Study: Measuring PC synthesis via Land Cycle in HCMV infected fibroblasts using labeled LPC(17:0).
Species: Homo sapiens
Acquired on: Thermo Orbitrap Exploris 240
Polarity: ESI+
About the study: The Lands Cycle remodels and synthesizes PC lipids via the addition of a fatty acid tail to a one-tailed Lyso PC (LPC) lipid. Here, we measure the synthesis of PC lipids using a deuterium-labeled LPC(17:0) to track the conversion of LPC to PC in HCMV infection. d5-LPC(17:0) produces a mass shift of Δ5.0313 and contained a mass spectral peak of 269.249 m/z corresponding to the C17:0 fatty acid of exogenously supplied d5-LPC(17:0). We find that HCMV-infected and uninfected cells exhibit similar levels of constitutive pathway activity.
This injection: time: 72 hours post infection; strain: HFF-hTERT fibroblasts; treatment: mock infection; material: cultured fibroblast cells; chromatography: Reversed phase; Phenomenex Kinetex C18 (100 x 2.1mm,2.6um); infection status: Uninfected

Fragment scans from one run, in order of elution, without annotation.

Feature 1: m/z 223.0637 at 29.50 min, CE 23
152.9019 <98>
223.0634 <1000>

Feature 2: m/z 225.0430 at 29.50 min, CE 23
66.9752 <330>
71.0839 <340>
202.0889 <591>
225.0433 <1000>

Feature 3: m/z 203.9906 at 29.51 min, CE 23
77.9967 <101>
88.9782 <155>
135.1450 <99>
203.9904 <1000>

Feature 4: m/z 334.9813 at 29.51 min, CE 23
52.9753 <564>
82.8873 <455>
90.8782 <527>
202.0889 <979>
205.0239 <1000>
255.9390 <530>

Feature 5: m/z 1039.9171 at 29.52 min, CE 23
113.9517 <941>
123.1603 <1000>
172.1257 <943>
324.9065 <934>

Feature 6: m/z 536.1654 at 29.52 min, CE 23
63.0334 <146>
100.1023 <144>
111.9095 <176>
281.0514 <217>
299.0620 <1000>
325.1631 <165>
415.0361 <505>

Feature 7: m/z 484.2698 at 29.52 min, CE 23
56.5783 <473>
61.5517 <488>
65.1469 <505>
72.7246 <429>
72.7274 <481>
74.8617 <480>
86.5368 <463>
120.8697 <507>
166.0805 <689>
288.6206 <485>
484.2732 <1000>

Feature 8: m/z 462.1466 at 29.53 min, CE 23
102.0365 <729>
138.8822 <788>
188.1273 <893>
385.1243 <994>
405.2610 <1000>

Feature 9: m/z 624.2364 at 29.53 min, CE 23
103.9845 <710>
137.0880 <689>
221.0838 <795>
239.0942 <1000>
295.1049 <764>
367.1204 <701>
449.4428 <675>

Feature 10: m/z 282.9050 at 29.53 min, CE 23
74.9557 <1000>
144.0408 <956>
165.1989 <994>

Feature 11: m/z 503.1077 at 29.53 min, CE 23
149.0447 <307>
281.0512 <406>
299.0615 <1000>
415.0375 <931>

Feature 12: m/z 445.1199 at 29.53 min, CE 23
131.0121 <499>
202.0655 <894>
311.7588 <478>
359.0294 <1000>
414.9377 <522>

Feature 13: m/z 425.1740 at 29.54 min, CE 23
77.0305 <460>
83.0425 <456>
146.8506 <494>
190.2085 <429>
200.7878 <470>
267.9636 <481>
343.0355 <440>
402.9262 <488>
425.1735 <1000>

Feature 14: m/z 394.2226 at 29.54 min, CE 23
80.0650 <902>
163.1552 <921>
214.8320 <1000>
235.0063 <839>
296.2151 <807>

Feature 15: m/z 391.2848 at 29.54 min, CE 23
70.9759 <778>
194.0919 <785>
274.1002 <837>
357.6752 <1000>

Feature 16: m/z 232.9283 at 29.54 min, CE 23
65.0652 <976>
88.9778 <1000>
101.0951 <985>
112.9592 <983>

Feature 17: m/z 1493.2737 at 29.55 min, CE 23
882.4492 <804>
964.8780 <805>
1462.9700 <1000>

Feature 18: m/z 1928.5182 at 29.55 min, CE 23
202.0656 <1000>
217.4143 <660>
238.0061 <659>
269.4692 <731>
307.5298 <647>
436.4328 <606>
495.9186 <724>
506.6698 <663>
668.3965 <745>
809.0829 <705>
1166.3694 <841>
1471.0682 <763>
1803.8401 <692>

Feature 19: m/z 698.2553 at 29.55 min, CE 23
214.7484 <412>
216.1480 <396>
221.0847 <782>
239.0950 <974>
268.2530 <417>
295.1033 <1000>
322.1051 <397>
369.1213 <902>
551.5929 <428>

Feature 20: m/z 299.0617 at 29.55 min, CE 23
50.0940 <991>
51.6810 <892>
139.6429 <889>
230.5589 <832>
236.0449 <1000>
264.9816 <933>
297.4060 <950>

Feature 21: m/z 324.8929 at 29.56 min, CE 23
63.0421 <747>
71.0948 <981>
103.1137 <1000>
286.1521 <782>
287.0350 <790>
314.8949 <907>

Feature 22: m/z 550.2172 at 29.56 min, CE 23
74.9718 <807>
183.0810 <1000>
335.8134 <843>
367.9797 <936>
445.7987 <853>
547.5829 <997>

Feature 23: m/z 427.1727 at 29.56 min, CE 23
100.8717 <182>
159.0567 <154>
189.0195 <196>
358.2107 <168>
427.1727 <1000>

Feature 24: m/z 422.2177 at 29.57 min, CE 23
51.4912 <807>
56.7453 <805>
66.8293 <806>
67.5041 <913>
79.6572 <795>
86.3269 <853>
98.3384 <856>
127.1920 <1000>
133.4211 <879>
141.6972 <819>
143.4501 <800>
146.4194 <904>
382.4572 <863>

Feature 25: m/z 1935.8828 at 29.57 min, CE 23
155.1084 <849>
166.0613 <815>
240.3045 <736>
280.8615 <869>
310.2483 <826>
366.2046 <801>
720.2236 <1000>
1401.2021 <808>

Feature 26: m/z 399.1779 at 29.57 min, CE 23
59.0717 <27>
104.9288 <22>
107.8729 <24>
116.8614 <23>
126.1227 <21>
141.0119 <26>
399.1776 <1000>

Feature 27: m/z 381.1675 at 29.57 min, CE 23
63.0472 <56>
101.9024 <61>
291.1466 <76>
381.1671 <1000>

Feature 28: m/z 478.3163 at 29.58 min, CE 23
54.9830 <931>
59.1300 <942>
62.1759 <1000>
63.2092 <931>
100.4210 <782>
105.6779 <956>
114.4186 <980>
189.6569 <933>
209.3766 <934>
214.3109 <933>
223.2736 <983>
278.6907 <975>

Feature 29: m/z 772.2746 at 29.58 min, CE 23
82.9449 <732>
188.9806 <1000>
237.1177 <781>
254.8284 <714>
295.1035 <958>
297.7980 <756>
556.7247 <774>

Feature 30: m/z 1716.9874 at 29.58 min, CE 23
153.4833 <519>
154.3385 <568>
159.2971 <599>
179.3203 <543>
202.0888 <1000>
285.6095 <499>
383.4560 <623>
420.7942 <554>
539.9754 <479>
636.3838 <586>
